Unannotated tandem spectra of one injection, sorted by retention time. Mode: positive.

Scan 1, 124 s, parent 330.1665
[84.0400, 0.14]|[86.0892, 0.16]|[106.0449, 0.64]|[116.0691, 0.08]|[129.0173, 0.08]|[149.0586, 0.87]|[197.1257, 1.00]|[198.1340, 0.08]|[225.1237, 0.24]|[255.1269, 0.09]|[312.1541, 0.13]|[328.1720, 0.15]|[328.2180, 0.16]|[330.1639, 0.08]

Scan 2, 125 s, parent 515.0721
[268.1067, 0.09]|[282.1226, 0.32]|[283.1302, 0.26]|[314.0947, 0.08]|[337.1056, 0.17]|[348.0660, 0.11]|[363.0903, 0.06]|[394.0556, 0.16]|[395.0590, 0.05]|[435.1154, 1.00]|[436.1187, 0.23]|[437.1165, 0.10]|[515.0701, 0.13]

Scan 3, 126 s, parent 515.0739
[254.1256, 0.07]|[268.1067, 0.16]|[269.1109, 0.06]|[282.1231, 0.29]|[283.1287, 0.31]|[314.0953, 0.10]|[337.1050, 0.20]|[348.0706, 0.06]|[363.0910, 0.11]|[394.0535, 0.16]|[435.1158, 1.00]|[436.1171, 0.23]|[437.1140, 0.09]|[515.0726, 0.12]

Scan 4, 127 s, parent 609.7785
[153.9961, 0.11]|[177.0520, 0.10]|[214.1282, 0.11]|[403.1688, 0.11]|[432.9005, 0.10]|[511.7293, 0.11]|[524.7529, 0.23]|[525.2867, 0.10]|[552.0783, 0.13]|[561.2726, 0.12]|[600.7641, 0.19]|[601.2469, 0.19]|[602.3085, 0.12]|[609.7764, 1.00]

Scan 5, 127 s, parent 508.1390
[136.0721, 0.06]|[151.0964, 0.22]|[168.0989, 0.07]|[180.0477, 0.04]|[198.0568, 0.77]|[199.0592, 0.12]|[299.1268, 0.04]|[311.0875, 0.04]|[332.1077, 0.41]|[333.1084, 0.10]|[508.1384, 1.00]

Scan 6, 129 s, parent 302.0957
[135.0521, 0.12]|[136.0736, 0.10]|[137.0800, 0.08]|[141.0895, 0.04]|[155.1159, 0.01]|[168.0451, 0.33]|[169.0476, 0.03]|[243.1281, 0.02]|[256.1139, 0.02]|[269.1131, 0.11]|[300.1863, 0.02]|[302.0965, 1.00]

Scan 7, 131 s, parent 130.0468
[83.0559, 0.02]|[84.0391, 0.44]|[85.0419, 0.02]|[130.0468, 1.00]

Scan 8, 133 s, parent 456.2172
[175.0769, 0.85]|[176.0796, 0.09]|[192.1040, 1.00]|[193.1063, 0.11]|[194.1026, 0.05]|[265.1187, 0.08]

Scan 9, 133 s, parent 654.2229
[113.9971, 0.18]|[130.0467, 0.17]|[184.0411, 0.21]|[190.0483, 0.08]|[208.0416, 0.56]|[209.0438, 0.06]|[248.0909, 0.07]|[265.1180, 1.00]|[266.1209, 0.16]|[373.0850, 0.11]|[390.1122, 0.19]|[391.1154, 0.05]

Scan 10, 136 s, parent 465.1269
[288.1968, 0.09]|[298.1186, 1.00]|[299.1231, 0.27]|[313.1421, 0.66]|[314.1467, 0.10]|[344.1070, 0.29]|[345.1099, 0.05]|[465.1269, 0.86]

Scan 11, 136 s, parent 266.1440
[84.0368, 0.06]|[85.0235, 0.29]|[129.0599, 0.10]|[130.0469, 1.00]|[131.0445, 0.05]|[136.0749, 0.07]|[147.0717, 0.26]|[152.0300, 0.08]|[207.0622, 0.33]|[219.1079, 0.06]|[247.1082, 0.05]|[248.0926, 0.09]

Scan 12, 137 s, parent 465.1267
[252.1135, 0.03]|[288.1952, 0.05]|[298.1187, 0.80]|[299.1245, 0.27]|[300.1266, 0.05]|[313.1418, 0.51]|[314.1448, 0.08]|[344.1068, 0.27]|[345.1100, 0.06]|[465.1266, 1.00]

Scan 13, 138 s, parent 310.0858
[130.0467, 0.26]|[181.0414, 1.00]|[182.0441, 0.12]|[310.0862, 0.21]

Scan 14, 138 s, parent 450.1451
[101.0667, 0.08]|[113.0320, 0.07]|[140.0426, 0.27]|[140.0683, 0.06]|[144.0091, 1.00]|[184.0408, 0.17]|[207.0762, 0.70]|[208.0769, 0.06]|[217.0632, 0.43]|[234.0858, 0.59]|[235.0891, 0.09]|[350.0816, 0.97]|[351.0845, 0.13]|[390.1128, 0.15]

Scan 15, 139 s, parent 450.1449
[101.0680, 0.07]|[140.0414, 0.13]|[144.0081, 0.99]|[145.0123, 0.12]|[171.0757, 0.08]|[184.0401, 0.21]|[207.0751, 0.62]|[217.0638, 0.36]|[234.0869, 0.62]|[350.0813, 1.00]|[351.0845, 0.10]|[390.1162, 0.16]|[391.1135, 0.06]|[450.1436, 0.06]

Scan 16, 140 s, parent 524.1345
[150.0877, 0.04]|[182.0622, 0.09]|[346.1219, 0.75]|[347.1226, 0.15]|[348.1018, 0.17]|[522.1543, 1.00]|[524.1344, 0.47]

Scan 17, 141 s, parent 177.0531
[117.0297, 0.11]|[130.0632, 0.07]|[137.0555, 0.05]|[145.0258, 0.09]|[147.0264, 0.04]|[149.0586, 0.09]|[151.0743, 0.04]|[159.0267, 0.05]|[162.0285, 0.11]|[163.0287, 0.05]|[177.0525, 1.00]

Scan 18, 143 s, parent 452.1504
[149.0803, 0.05]|[152.0873, 0.23]|[165.0960, 0.07]|[285.1425, 0.51]|[286.1458, 0.11]|[299.1580, 0.05]|[300.1657, 0.96]|[301.1678, 0.12]|[331.1295, 0.24]|[332.1351, 0.04]|[452.1505, 1.00]

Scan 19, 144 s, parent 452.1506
[149.0808, 0.04]|[152.0876, 0.20]|[165.0978, 0.04]|[257.1490, 0.04]|[261.1149, 0.04]|[285.1418, 0.31]|[286.1458, 0.07]|[299.1605, 0.10]|[300.1664, 0.86]|[301.1683, 0.15]|[331.1293, 0.18]|[452.1506, 1.00]

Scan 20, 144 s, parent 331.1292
[149.0589, 0.10]|[151.0966, 0.07]|[166.0288, 0.07]|[180.0339, 0.19]|[181.0398, 0.13]|[198.0582, 0.11]|[314.0963, 1.00]|[315.0985, 0.13]|[331.1295, 0.08]

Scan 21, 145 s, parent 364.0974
[135.0519, 0.17]|[136.0732, 0.03]|[138.0898, 0.05]|[139.0713, 0.03]|[152.0677, 0.08]|[166.0859, 0.04]|[167.0936, 0.04]|[168.0986, 0.03]|[184.0958, 0.07]|[230.0477, 0.07]|[300.1334, 0.18]|[362.0975, 0.03]|[362.2243, 0.03]|[364.0961, 1.00]

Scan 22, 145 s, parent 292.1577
[75.0209, 0.13]|[85.0221, 0.02]|[103.0524, 0.12]|[108.0459, 0.02]|[131.0506, 0.12]|[132.0513, 0.03]|[144.0991, 0.02]|[149.0611, 0.01]|[159.0664, 0.03]|[163.0802, 0.02]|[195.0616, 0.02]|[233.0852, 0.17]|[253.0413, 0.02]|[292.1578, 1.00]

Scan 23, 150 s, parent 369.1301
[130.0621, 0.22]|[176.0687, 1.00]|[177.0729, 0.10]

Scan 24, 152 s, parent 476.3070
[89.0542, 0.23]|[103.0339, 0.18]|[133.0816, 0.73]|[177.1082, 0.35]|[203.0678, 0.18]|[221.1386, 0.16]|[261.2048, 0.21]|[276.0512, 0.11]|[283.1278, 0.20]|[327.2096, 0.13]|[415.2654, 0.16]|[459.2811, 1.00]|[460.2917, 0.27]|[476.3098, 0.69]

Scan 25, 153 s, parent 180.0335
[106.0601, 0.01]|[107.0670, 0.02]|[122.0564, 0.09]|[137.0156, 0.02]|[139.0588, 0.06]|[150.0523, 0.12]|[151.0549, 0.01]|[163.0605, 0.09]|[165.0098, 0.24]|[166.0482, 0.04]|[167.0074, 0.01]|[168.0634, 0.09]|[180.0335, 1.00]

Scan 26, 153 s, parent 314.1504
[120.0776, 0.09]|[135.0519, 0.19]|[136.0722, 0.05]|[149.0577, 0.09]|[150.0882, 0.33]|[151.0972, 0.13]|[168.1014, 0.08]|[182.0619, 1.00]|[282.1196, 0.06]|[283.1323, 0.22]|[312.1331, 0.10]|[312.1900, 0.04]|[314.1494, 0.69]

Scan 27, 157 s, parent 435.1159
[240.1121, 0.05]|[268.1067, 0.24]|[269.1111, 0.05]|[283.1311, 1.00]|[284.1363, 0.18]|[298.1147, 0.06]|[313.1432, 0.07]|[314.0953, 0.23]|[315.1026, 0.06]|[435.1158, 0.47]

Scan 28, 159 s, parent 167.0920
[84.9560, 0.16]|[110.0614, 0.07]|[121.0983, 0.06]|[133.0388, 0.10]|[136.0726, 0.23]|[144.0240, 0.11]|[149.0912, 0.08]|[150.0510, 0.12]|[151.0345, 0.10]|[152.0688, 1.00]|[153.0705, 0.13]|[167.0889, 0.75]

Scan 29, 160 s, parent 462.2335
[215.1057, 0.10]|[266.0927, 0.20]|[267.0969, 0.09]|[282.0893, 0.15]|[286.2011, 0.31]|[295.0955, 0.64]|[296.1010, 0.16]|[299.0916, 0.09]|[313.1065, 0.71]|[314.1102, 0.07]|[326.0588, 0.17]|[344.0699, 0.55]|[345.0744, 0.11]|[462.2346, 1.00]

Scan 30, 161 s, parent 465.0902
[85.0233, 0.13]|[227.1261, 0.10]|[266.0923, 0.13]|[282.0848, 0.24]|[286.1995, 0.11]|[295.0952, 0.39]|[313.1051, 0.93]|[314.1086, 0.15]|[326.0567, 0.27]|[344.0718, 0.43]|[346.0858, 0.09]|[462.2365, 0.91]|[463.2368, 0.36]|[465.0894, 1.00]

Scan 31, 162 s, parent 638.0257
[214.0716, 0.18]|[228.1369, 0.13]|[232.0941, 0.22]|[285.1592, 0.10]|[313.1521, 0.31]|[331.1572, 0.20]|[486.3073, 0.11]|[515.7682, 0.12]|[543.3266, 0.40]|[613.8717, 0.11]|[626.5847, 0.11]|[632.3610, 0.14]|[632.6920, 0.13]|[638.0264, 1.00]

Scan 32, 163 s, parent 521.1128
[298.1191, 0.10]|[299.1198, 0.03]|[313.1385, 0.08]|[324.0718, 0.02]|[327.0705, 0.04]|[342.0774, 0.03]|[344.1821, 0.03]|[345.0812, 0.36]|[345.1895, 0.03]|[346.0859, 0.07]|[347.0760, 0.10]|[502.2064, 0.04]|[503.2084, 0.03]|[521.1135, 1.00]

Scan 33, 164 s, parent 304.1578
[85.0225, 0.07]|[135.1127, 0.06]|[163.1096, 0.15]|[173.0931, 0.06]|[180.0998, 0.19]|[191.1032, 0.36]|[192.1145, 0.07]|[209.1169, 0.42]|[210.1180, 0.07]|[227.1294, 0.18]|[287.1309, 0.58]|[288.1350, 0.19]|[302.1974, 1.00]|[304.1579, 0.38]

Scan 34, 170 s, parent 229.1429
[83.0825, 0.09]|[123.1149, 0.11]|[146.0992, 0.08]|[147.1247, 0.18]|[163.1019, 0.08]|[163.9324, 0.08]|[165.1253, 0.21]|[175.1092, 0.17]|[176.1059, 0.09]|[183.1092, 0.10]|[193.1161, 0.10]|[195.1400, 0.11]|[211.1287, 0.49]|[229.1407, 1.00]

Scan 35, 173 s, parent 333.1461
[120.0777, 0.02]|[136.0736, 0.02]|[149.0582, 0.02]|[150.0885, 0.12]|[151.0949, 0.04]|[152.0875, 0.12]|[168.0991, 0.03]|[182.0617, 0.32]|[183.0642, 0.03]|[184.0574, 0.01]|[300.1661, 0.09]|[301.1701, 0.02]|[331.2299, 0.01]|[333.1463, 1.00]

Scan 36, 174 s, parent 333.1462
[120.0773, 0.03]|[149.0570, 0.04]|[150.0891, 0.11]|[151.0959, 0.06]|[152.0869, 0.11]|[153.0909, 0.01]|[168.1007, 0.03]|[182.0613, 0.32]|[183.0651, 0.03]|[184.0582, 0.02]|[300.1651, 0.08]|[301.1698, 0.02]|[331.2280, 0.02]|[333.1462, 1.00]

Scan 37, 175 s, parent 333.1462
[120.0785, 0.02]|[149.0575, 0.06]|[150.0611, 0.02]|[150.0884, 0.10]|[151.0960, 0.05]|[152.0876, 0.11]|[166.0287, 0.02]|[168.0999, 0.03]|[182.0615, 0.24]|[183.0643, 0.04]|[300.1647, 0.06]|[331.1308, 0.03]|[331.2270, 0.04]|[333.1458, 1.00]

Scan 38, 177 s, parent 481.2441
[141.0156, 0.07]|[159.0224, 0.05]|[180.1016, 0.06]|[200.1317, 0.07]|[269.1882, 0.35]|[270.1914, 0.13]|[287.2003, 0.20]|[305.1355, 0.07]|[305.2104, 1.00]|[306.1790, 0.06]|[306.2198, 0.18]|[478.1863, 0.07]|[478.2211, 0.06]|[479.2207, 0.11]

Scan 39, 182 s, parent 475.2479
[85.0246, 0.01]|[122.0219, 0.02]|[130.0848, 0.02]|[133.0978, 0.01]|[144.1010, 0.01]|[151.1087, 0.02]|[164.0367, 0.02]|[169.1194, 0.01]|[253.1424, 0.17]|[254.1461, 0.02]|[256.1532, 0.01]|[298.2007, 0.03]|[314.2308, 0.01]|[475.2483, 1.00]

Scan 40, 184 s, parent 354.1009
[161.0594, 0.04]|[189.0514, 0.27]|[190.0564, 0.04]|[273.1339, 0.06]|[274.1430, 0.95]|[275.1465, 0.19]|[354.1006, 1.00]

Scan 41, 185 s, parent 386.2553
[117.0695, 0.07]|[161.1277, 0.09]|[171.1175, 0.08]|[183.1244, 0.09]|[230.1282, 0.08]|[281.1869, 0.11]|[282.1802, 0.10]|[285.1482, 0.11]|[335.1841, 0.10]|[343.1350, 0.09]|[344.1504, 0.09]|[350.2380, 0.07]|[384.2418, 0.10]|[386.2535, 1.00]

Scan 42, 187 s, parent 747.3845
[124.0743, 0.05]|[180.1007, 0.44]|[301.1527, 0.05]|[303.1710, 1.00]|[304.1712, 0.24]|[310.2009, 0.09]|[311.1995, 0.05]|[320.1349, 0.79]|[321.1377, 0.16]|[445.2193, 0.33]|[446.2322, 0.07]|[593.3256, 0.06]|[745.3694, 0.07]|[747.3806, 0.50]

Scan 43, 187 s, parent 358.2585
[85.0234, 0.04]|[145.0447, 0.03]|[159.1191, 0.04]|[163.0764, 0.09]|[169.1633, 0.03]|[179.1406, 0.05]|[180.0598, 0.03]|[184.0634, 0.04]|[194.0840, 0.03]|[234.1089, 0.04]|[236.1308, 0.04]|[318.1254, 0.04]|[356.2446, 0.15]|[358.2581, 1.00]

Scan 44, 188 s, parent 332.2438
[85.0246, 0.04]|[144.1044, 0.01]|[145.0466, 0.04]|[149.0584, 0.14]|[150.0626, 0.01]|[153.1239, 0.04]|[206.1127, 0.02]|[255.1606, 0.05]|[256.1581, 0.01]|[273.1083, 0.02]|[273.1719, 0.03]|[295.1306, 0.02]|[330.1100, 0.10]|[332.2434, 1.00]

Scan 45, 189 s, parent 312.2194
[85.0234, 0.28]|[121.0982, 0.03]|[149.0939, 0.04]|[151.1100, 0.04]|[251.1260, 0.10]|[253.1414, 0.17]|[310.2010, 0.63]|[312.2161, 1.00]

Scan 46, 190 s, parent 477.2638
[112.0726, 0.06]|[153.1258, 0.05]|[175.0374, 0.04]|[197.0641, 0.03]|[214.0368, 0.06]|[215.0712, 0.18]|[215.1081, 0.03]|[255.1578, 0.17]|[274.1477, 0.04]|[299.1781, 0.06]|[300.1615, 0.29]|[301.1610, 0.07]|[302.1362, 0.07]|[477.2643, 1.00]

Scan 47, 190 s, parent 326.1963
[85.0234, 0.15]|[145.1011, 0.01]|[149.0883, 0.02]|[163.1960, 0.02]|[165.0899, 0.08]|[166.0911, 0.02]|[183.1004, 0.28]|[184.1044, 0.06]|[245.1485, 0.01]|[261.1454, 0.02]|[267.1218, 0.32]|[268.1271, 0.09]|[324.2182, 0.03]|[326.1970, 1.00]

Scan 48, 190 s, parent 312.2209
[81.0671, 0.02]|[85.0229, 0.17]|[109.0963, 0.05]|[121.0959, 0.03]|[123.1148, 0.03]|[144.0993, 0.02]|[149.0603, 0.02]|[149.0926, 0.03]|[151.1081, 0.04]|[157.0459, 0.03]|[253.1424, 0.25]|[296.0465, 0.02]|[310.2003, 0.14]|[312.2167, 1.00]

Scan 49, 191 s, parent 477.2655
[153.1238, 0.14]|[171.1355, 0.06]|[175.0411, 0.07]|[181.0520, 0.08]|[205.2121, 0.06]|[214.0350, 0.15]|[215.0689, 0.10]|[232.1335, 0.07]|[255.1621, 0.18]|[287.1986, 0.05]|[299.1869, 0.11]|[300.1548, 0.12]|[302.1421, 0.09]|[477.2613, 1.00]

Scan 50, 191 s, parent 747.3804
[180.0987, 0.53]|[181.1035, 0.07]|[303.1690, 0.88]|[303.2182, 0.09]|[304.1737, 0.25]|[320.1370, 1.00]|[321.1364, 0.14]|[322.1425, 0.09]|[435.1564, 0.07]|[445.2197, 0.29]|[593.3292, 0.09]|[610.3107, 0.07]|[745.3527, 0.07]|[747.3852, 0.76]

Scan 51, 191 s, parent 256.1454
[79.0480, 0.23]|[83.0794, 0.23]|[85.0248, 0.88]|[88.0323, 0.30]|[93.0667, 0.38]|[95.0797, 0.33]|[107.0451, 0.64]|[117.0704, 0.20]|[148.0891, 0.22]|[162.1090, 1.00]|[168.1112, 0.28]|[175.1110, 0.50]|[191.1056, 0.21]|[221.0900, 0.22]

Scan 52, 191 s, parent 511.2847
[144.1003, 0.05]|[187.1450, 0.04]|[229.1613, 0.03]|[257.2202, 0.03]|[299.2364, 0.08]|[315.2382, 0.05]|[317.2037, 0.04]|[331.1924, 0.04]|[333.0856, 0.04]|[333.2416, 0.04]|[336.1605, 0.12]|[336.2354, 0.06]|[337.2200, 0.05]|[511.2849, 1.00]

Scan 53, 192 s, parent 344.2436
[81.0630, 0.03]|[85.0211, 0.03]|[123.1101, 0.10]|[141.1244, 0.16]|[144.0978, 0.03]|[153.0885, 0.03]|[163.0747, 0.05]|[170.0790, 0.05]|[226.0274, 0.03]|[285.1745, 0.06]|[309.0559, 0.04]|[342.0886, 0.15]|[342.2298, 0.03]|[344.2409, 1.00]

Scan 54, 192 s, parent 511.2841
[161.1276, 0.05]|[255.2133, 0.08]|[297.1831, 0.07]|[301.2144, 0.06]|[306.9908, 0.05]|[320.2198, 0.05]|[331.1808, 0.05]|[333.2881, 0.06]|[336.1568, 0.13]|[338.1703, 0.05]|[376.2495, 0.05]|[449.0626, 0.05]|[455.2113, 0.05]|[511.2835, 1.00]

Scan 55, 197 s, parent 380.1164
[112.0720, 0.14]|[164.1053, 0.04]|[169.0624, 0.07]|[187.0724, 0.05]|[197.0591, 0.06]|[197.0784, 0.05]|[215.0692, 0.27]|[295.0288, 0.03]|[300.1588, 0.62]|[301.1628, 0.10]|[380.1176, 1.00]

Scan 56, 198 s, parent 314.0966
[85.0233, 0.12]|[136.0726, 0.02]|[144.1036, 0.02]|[149.0593, 0.03]|[153.1226, 0.03]|[157.0466, 0.03]|[255.1101, 0.04]|[255.1598, 0.12]|[256.1184, 0.02]|[256.1607, 0.03]|[280.1087, 0.02]|[281.1147, 0.04]|[312.2193, 0.10]|[314.0961, 1.00]

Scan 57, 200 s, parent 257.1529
[79.0496, 0.18]|[81.0630, 0.16]|[85.0232, 0.44]|[95.0805, 0.27]|[109.0957, 0.24]|[121.0626, 0.17]|[123.1110, 0.16]|[135.0741, 0.19]|[144.0993, 0.23]|[148.0867, 0.38]|[155.0950, 0.19]|[162.1088, 1.00]|[232.9810, 0.17]|[234.1529, 0.22]

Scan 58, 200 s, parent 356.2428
[85.0235, 0.01]|[135.1161, 0.02]|[144.0977, 0.01]|[153.1250, 0.18]|[154.1255, 0.03]|[173.0415, 0.01]|[197.0759, 0.02]|[200.0223, 0.02]|[232.1215, 0.05]|[279.1548, 0.01]|[287.1577, 0.01]|[297.1722, 0.03]|[354.2477, 0.02]|[356.2444, 1.00]

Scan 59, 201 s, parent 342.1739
[85.0239, 0.20]|[163.0734, 0.07]|[181.0649, 0.15]|[199.0778, 0.30]|[200.0813, 0.03]|[219.1712, 0.05]|[220.1769, 0.04]|[283.1009, 0.41]|[284.0984, 0.06]|[305.1771, 0.04]|[327.0583, 0.07]|[340.1723, 0.03]|[340.2293, 0.03]|[342.1756, 1.00]

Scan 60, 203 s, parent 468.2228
[123.0404, 0.19]|[170.1523, 0.08]|[291.1207, 1.00]|[292.1243, 0.09]|[292.1914, 0.16]|[293.1907, 0.05]|[393.1779, 0.05]|[412.2892, 0.05]|[430.2913, 0.09]|[466.1028, 0.04]|[466.1937, 0.11]|[468.2269, 0.06]

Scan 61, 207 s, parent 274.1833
[81.0643, 0.11]|[95.0802, 0.15]|[135.1139, 0.18]|[137.1295, 1.00]|[138.1332, 0.13]|[161.1305, 0.54]|[162.1333, 0.08]|[179.1412, 0.91]|[180.1461, 0.20]|[197.1535, 0.17]|[255.2106, 0.26]|[257.1566, 0.95]|[258.1600, 0.21]|[274.1829, 0.29]

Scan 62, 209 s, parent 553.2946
[81.0675, 0.05]|[85.0232, 0.10]|[130.0405, 0.07]|[133.0753, 0.07]|[331.1904, 0.12]|[361.2465, 0.06]|[416.1181, 0.08]|[465.2396, 0.07]|[471.0991, 0.06]|[477.2127, 0.06]|[479.1814, 0.05]|[490.2513, 0.05]|[551.2220, 0.06]|[553.2964, 1.00]

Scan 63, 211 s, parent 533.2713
[111.0418, 0.07]|[199.0228, 0.11]|[281.2664, 0.06]|[299.2233, 0.07]|[301.2473, 0.08]|[340.3196, 0.09]|[357.2385, 0.94]|[358.2475, 0.31]|[445.2260, 0.07]|[509.2302, 0.09]|[516.3480, 0.09]|[530.2953, 0.34]|[531.2894, 0.20]|[533.2742, 1.00]

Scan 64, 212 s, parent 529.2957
[194.0422, 0.06]|[271.2422, 0.11]|[299.2394, 0.29]|[300.2422, 0.10]|[307.1945, 0.07]|[317.2408, 0.14]|[335.2535, 0.08]|[336.2701, 0.11]|[351.2866, 0.07]|[357.2373, 0.07]|[368.1499, 0.04]|[448.1451, 0.05]|[527.3269, 0.09]|[529.2944, 1.00]

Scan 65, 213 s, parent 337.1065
[85.0618, 0.01]|[121.0607, 0.02]|[178.9863, 0.02]|[189.0364, 0.01]|[192.8893, 0.01]|[214.9144, 0.01]|[225.0356, 0.01]|[259.1420, 0.02]|[279.1541, 0.02]|[283.1227, 0.02]|[290.2264, 0.04]|[290.2616, 0.01]|[304.2012, 0.02]|[337.1055, 1.00]

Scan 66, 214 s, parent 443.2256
[158.9550, 0.08]|[160.0733, 0.09]|[244.0629, 0.08]|[251.1306, 0.15]|[265.1596, 0.08]|[267.1957, 1.00]|[268.2003, 0.14]|[268.8892, 0.08]|[328.0665, 0.14]|[364.0983, 0.11]|[369.1329, 0.11]|[381.1861, 0.08]|[383.1801, 0.08]|[443.2274, 0.69]

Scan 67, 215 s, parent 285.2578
[95.0805, 0.18]|[119.0814, 0.07]|[121.0979, 0.05]|[149.1291, 0.14]|[163.1484, 0.06]|[175.1491, 0.22]|[189.1656, 0.16]|[203.1477, 0.06]|[203.1779, 0.23]|[215.1822, 0.06]|[226.2427, 0.06]|[229.1969, 0.13]|[268.2738, 0.07]|[285.2585, 1.00]

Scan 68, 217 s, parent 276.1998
[163.1460, 0.15]|[171.1219, 0.06]|[181.1581, 0.12]|[199.1665, 0.06]|[259.1732, 1.00]|[260.1735, 0.18]|[276.1992, 0.10]

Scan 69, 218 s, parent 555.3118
[130.0466, 0.03]|[144.1068, 0.03]|[149.0950, 0.03]|[158.0656, 0.04]|[163.1077, 0.03]|[231.1819, 0.04]|[333.2036, 0.20]|[334.2090, 0.04]|[357.2757, 0.05]|[359.2848, 0.03]|[361.2360, 0.04]|[407.1259, 0.03]|[436.1077, 0.03]|[555.3081, 1.00]

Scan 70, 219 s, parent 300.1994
[81.0659, 0.07]|[109.0952, 0.07]|[111.0736, 0.07]|[121.0949, 0.09]|[125.0526, 0.09]|[139.0716, 0.13]|[153.0833, 0.07]|[161.1335, 0.16]|[163.1451, 0.72]|[205.1580, 0.29]|[223.1678, 0.24]|[283.1743, 1.00]|[284.1750, 0.17]|[300.1981, 0.28]

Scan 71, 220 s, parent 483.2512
[141.0141, 0.07]|[145.0867, 0.07]|[162.1108, 1.00]|[163.1142, 0.15]|[177.0346, 0.13]|[199.1448, 0.08]|[255.2112, 0.32]|[273.2213, 0.30]|[274.2214, 0.19]|[287.1610, 0.07]|[367.1721, 0.08]|[424.1899, 0.13]|[425.1892, 0.09]|[483.2502, 0.47]

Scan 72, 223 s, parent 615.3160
[132.0983, 0.06]|[202.0815, 0.18]|[213.1644, 0.07]|[313.1522, 0.57]|[325.1454, 0.20]|[326.1558, 0.11]|[377.0935, 0.06]|[383.3309, 0.07]|[406.3406, 0.07]|[490.2091, 0.07]|[556.1267, 0.09]|[571.1574, 0.06]|[613.2942, 0.16]|[615.3182, 1.00]

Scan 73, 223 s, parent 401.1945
[190.1670, 0.07]|[195.1382, 0.09]|[234.8856, 0.07]|[257.9753, 0.12]|[261.1548, 0.08]|[282.0760, 0.11]|[298.9781, 0.08]|[332.1260, 1.00]|[333.1330, 0.26]|[338.1019, 0.08]|[339.1275, 0.10]|[362.9025, 0.08]|[370.0966, 0.08]|[399.2975, 0.11]

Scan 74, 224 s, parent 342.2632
[76.9991, 0.04]|[85.0226, 0.14]|[131.0940, 0.03]|[144.0969, 0.04]|[149.0561, 0.05]|[160.9812, 0.03]|[163.1472, 0.03]|[185.1052, 0.04]|[258.0581, 0.04]|[283.1904, 0.15]|[284.1874, 0.03]|[303.1663, 0.06]|[326.0422, 0.05]|[342.2661, 1.00]

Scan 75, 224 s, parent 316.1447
[149.0583, 1.00]|[159.0262, 0.10]|[180.0968, 0.29]|[194.9876, 0.20]|[196.9659, 0.09]|[200.9879, 0.11]|[213.0099, 0.19]|[229.0892, 0.13]|[230.1666, 0.10]|[232.9787, 0.20]|[254.1043, 0.12]|[256.9994, 0.09]|[273.9544, 0.09]|[303.1649, 0.12]

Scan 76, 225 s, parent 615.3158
[180.1061, 0.03]|[202.0827, 0.13]|[303.1719, 0.04]|[313.1517, 0.53]|[313.1926, 0.04]|[314.1572, 0.12]|[325.1532, 0.29]|[326.1523, 0.13]|[327.1634, 0.04]|[367.1702, 0.04]|[490.2397, 0.06]|[491.2254, 0.04]|[613.2896, 0.04]|[615.3178, 1.00]

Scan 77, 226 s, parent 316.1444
[124.0714, 0.08]|[149.0563, 1.00]|[170.0968, 0.07]|[180.0967, 0.52]|[194.9982, 0.08]|[196.9620, 0.12]|[196.9833, 0.07]|[214.9678, 0.08]|[240.0534, 0.14]|[244.9714, 0.11]|[256.9944, 0.09]|[272.9333, 0.07]|[303.1715, 0.30]|[304.1835, 0.08]

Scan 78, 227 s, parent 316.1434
[149.0583, 1.00]|[150.0583, 0.17]|[180.1020, 0.22]|[194.9917, 0.17]|[196.9537, 0.10]|[213.0095, 0.44]|[214.9732, 0.15]|[215.0029, 0.12]|[234.9954, 0.10]|[275.0045, 0.12]|[276.9950, 0.10]|[279.0898, 0.09]|[303.1755, 0.10]|[314.2310, 0.09]

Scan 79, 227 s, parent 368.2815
[85.0251, 0.09]|[109.0983, 0.08]|[207.1734, 0.07]|[247.8755, 0.08]|[282.9326, 0.08]|[292.8438, 0.07]|[304.1666, 0.07]|[321.0068, 0.13]|[322.8781, 0.07]|[339.7323, 0.09]|[350.2336, 0.08]|[366.1337, 0.10]|[366.2678, 0.10]|[368.2786, 1.00]

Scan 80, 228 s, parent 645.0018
[217.0054, 0.57]|[243.1515, 0.80]|[407.1522, 0.91]|[472.3567, 0.63]|[482.9146, 0.77]|[483.2007, 0.94]|[508.8282, 0.91]|[534.0347, 1.00]|[537.0062, 0.66]|[539.2648, 0.66]|[559.7522, 0.60]|[560.0513, 0.63]|[583.1248, 0.77]|[604.0197, 0.71]

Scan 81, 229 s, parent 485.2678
[162.1103, 1.00]|[163.1131, 0.05]|[385.1269, 0.05]|[426.1966, 0.32]|[485.2741, 0.39]

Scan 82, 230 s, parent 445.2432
[141.0089, 0.03]|[220.8892, 0.05]|[269.2061, 0.75]|[270.2066, 0.08]|[285.1959, 0.06]|[289.2153, 0.05]|[296.2104, 0.05]|[314.9622, 0.04]|[329.1270, 0.04]|[333.1793, 0.04]|[354.9181, 0.04]|[366.1709, 0.03]|[384.1946, 0.03]|[445.2402, 1.00]

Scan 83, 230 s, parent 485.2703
[85.0229, 0.05]|[161.1244, 0.04]|[162.1111, 1.00]|[163.1097, 0.13]|[164.1171, 0.08]|[208.0854, 0.05]|[238.2048, 0.05]|[251.1304, 0.05]|[282.1698, 0.04]|[367.8403, 0.05]|[389.0944, 0.07]|[426.2012, 0.35]|[428.2141, 0.07]|[485.2661, 0.57]

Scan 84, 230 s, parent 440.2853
[89.0578, 0.14]|[106.0444, 0.06]|[107.0657, 1.00]|[109.0978, 0.08]|[141.0093, 0.08]|[159.0264, 0.13]|[247.2223, 0.65]|[248.2289, 0.12]|[265.2136, 0.07]|[295.9650, 0.08]|[327.2313, 0.06]|[332.1175, 0.08]|[338.9477, 0.08]|[347.1858, 0.07]

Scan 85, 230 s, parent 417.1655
[128.1096, 0.06]|[190.1667, 0.08]|[239.1952, 0.05]|[318.2502, 0.05]|[332.8806, 0.07]|[358.0715, 0.05]|[369.0315, 0.07]|[371.0252, 0.06]|[374.8416, 0.05]|[381.1993, 0.08]|[415.1748, 0.05]|[415.2321, 0.05]|[415.2932, 0.06]|[417.1606, 1.00]

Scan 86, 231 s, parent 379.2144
[131.9746, 0.08]|[165.1230, 0.08]|[189.0528, 0.08]|[221.0802, 0.47]|[239.0816, 0.16]|[239.1036, 0.16]|[251.0935, 0.08]|[275.1037, 0.10]|[275.1310, 0.13]|[277.1395, 0.12]|[293.1374, 0.45]|[294.1478, 0.11]|[311.1495, 1.00]|[312.1451, 0.10]

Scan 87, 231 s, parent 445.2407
[102.9636, 0.06]|[141.0158, 0.05]|[178.0867, 0.07]|[269.2116, 0.33]|[269.2380, 0.08]|[271.2027, 0.06]|[287.0834, 0.06]|[331.4082, 0.07]|[346.8463, 0.07]|[363.0247, 0.07]|[374.1206, 0.09]|[401.1472, 0.05]|[429.2440, 0.08]|[445.2424, 1.00]

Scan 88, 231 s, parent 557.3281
[122.0221, 0.03]|[157.0471, 0.02]|[179.0631, 0.02]|[274.1146, 0.02]|[301.1573, 0.02]|[335.2193, 0.08]|[335.2462, 0.06]|[379.0893, 0.02]|[383.1726, 0.03]|[467.9099, 0.02]|[494.9648, 0.02]|[513.2033, 0.02]|[555.2784, 0.02]|[557.3267, 1.00]

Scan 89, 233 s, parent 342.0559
[99.0426, 0.09]|[131.0872, 0.07]|[163.0738, 0.18]|[268.0538, 0.19]|[283.1357, 0.10]|[285.1412, 0.07]|[296.0199, 0.12]|[299.0618, 0.09]|[302.1495, 0.07]|[310.0571, 0.10]|[323.2284, 0.09]|[324.0424, 0.23]|[327.0714, 0.08]|[342.0541, 1.00]

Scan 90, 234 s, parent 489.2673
[113.0923, 0.06]|[153.0121, 0.04]|[173.0786, 0.07]|[281.0583, 0.05]|[313.2360, 0.90]|[314.0713, 0.06]|[314.2441, 0.40]|[315.2392, 0.07]|[344.8805, 0.06]|[369.0237, 0.05]|[389.8495, 0.07]|[394.1598, 0.05]|[422.0527, 0.06]|[489.2698, 1.00]

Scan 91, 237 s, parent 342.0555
[85.0229, 0.13]|[99.9838, 0.06]|[105.0328, 0.06]|[118.9928, 0.09]|[163.0751, 0.14]|[183.1703, 0.07]|[220.0520, 0.07]|[225.0225, 0.07]|[294.0849, 0.08]|[301.0420, 0.07]|[307.0901, 0.06]|[324.0412, 0.25]|[327.0803, 0.07]|[342.0558, 1.00]

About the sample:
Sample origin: Homo sapiens
Acquired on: maXis
Material: urine
Clinical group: healthy
Title: DrugMetabolism
MassIVE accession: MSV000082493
